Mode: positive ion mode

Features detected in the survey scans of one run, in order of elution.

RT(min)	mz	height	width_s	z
2.28	418.266	6.0e3	2	-
2.28	618.380	5.9e3	2	1
2.28	482.880	5.5e3	3	3
2.28	328.668	4.9e3	2	-
2.28	362.416	4.7e3	2	-
2.28	723.812	2.8e3	2	2
2.28	326.428	7.8e3	2	2
2.28	434.902	7.6e3	2	-
2.28	326.680	5.7e3	2	-
2.28	766.301	3.5e3	2	2
2.28	492.211	2.7e3	3	3
2.28	181.071	2.5e3	2	-
2.29	407.194	1.0e4	2	-
2.29	366.219	8.2e3	2	1
2.29	543.954	8.0e3	2	3
2.29	239.969	7.2e3	3	-
2.29	340.684	1.4e4	3	2
2.29	446.262	7.2e3	3	1
2.29	359.658	5.1e3	4	2
2.29	463.780	5.0e3	2	2
2.29	676.323	3.6e3	2	-
2.29	357.640	3.4e3	3	2
2.29	680.362	3.3e3	3	1
2.30	230.141	4.5e3	5	-
2.30	201.111	4.3e3	2	-
2.30	277.103	2.6e3	2	-
2.30	239.149	9.1e3	2	-
2.30	392.705	4.7e3	2	2
2.30	437.173	3.8e3	2	2
2.30	392.957	3.7e3	2	-
2.30	418.711	3.4e3	2	-
2.30	353.218	3.0e3	4	-
2.30	341.861	2.7e3	2	3
2.30	613.797	2.6e3	2	-
2.31	345.151	1.2e4	2	-
2.31	136.062	7.4e3	6	-
2.31	594.824	7.2e3	1	2
2.31	409.537	5.6e3	2	3
2.31	456.771	4.3e3	2	2
2.31	347.691	3.3e3	2	-
2.31	711.329	3.2e3	2	2
2.31	282.907	3.1e3	7	-
2.31	304.852	2.7e3	2	3
2.31	129.980	2.7e3	6	-
2.32	272.933	7.4e3	18	-
2.32	360.019	2.8e3	4	-
2.32	236.992	2.5e3	3	-
2.32	401.248	1.2e4	3	3
2.32	325.532	1.1e4	2	3
2.32	530.788	6.3e3	2	-
2.32	634.341	5.7e3	3	2
2.32	530.538	5.3e3	2	2
2.32	231.907	3.9e3	3	-
2.32	424.833	3.7e3	2	-
2.32	424.634	3.3e3	1	-
2.32	487.789	3.2e3	2	2
2.32	334.172	2.6e3	2	2
2.33	239.966	7.6e3	3	-
2.33	601.368	3.3e3	3	2
2.33	623.356	2.9e3	2	2
2.34	430.726	8.3e3	2	2
2.34	346.220	5.7e3	2	-
2.34	457.762	5.0e3	3	2
2.34	132.080	4.2e3	2	-
2.34	115.054	3.5e3	2	-
2.34	227.078	3.0e3	2	-
2.34	658.803	2.8e3	2	2
2.34	142.066	2.6e3	2	-
2.34	205.097	1.2e4	2	1
2.34	170.060	8.1e3	2	-
2.34	289.049	7.5e3	2	-
2.34	159.092	4.9e3	2	-
2.34	178.134	3.9e3	3	-
2.34	117.057	3.9e3	2	-
2.34	438.585	3.4e3	2	3
2.34	373.001	3.1e3	2	-
2.35	815.325	5.5e3	2	-
2.35	643.271	2.9e3	2	2
2.35	414.907	4.2e3	2	3
2.35	126.989	4.0e3	207	-
2.35	340.188	2.6e3	2	3
2.35	509.773	2.6e3	1	-
2.36	487.779	7.8e3	3	2
2.36	520.748	4.2e3	2	2
2.36	271.920	3.4e3	3	-
2.36	369.201	3.3e3	2	3
2.37	325.518	1.1e4	2	3
2.37	487.772	7.8e3	2	2
2.37	471.047	3.8e3	3	-
2.37	588.558	3.7e3	3	-
2.37	708.364	3.2e3	3	-
2.37	588.305	3.1e3	2	2
2.37	470.848	2.8e3	3	-
2.37	391.211	2.7e3	3	-
2.37	708.106	2.7e3	2	2
2.37	399.218	2.5e3	2	-
2.37	118.122	6.1e3	52	-
2.37	274.588	4.9e3	3	-
2.37	562.232	3.1e3	2	2
2.38	543.260	1.7e4	2	2
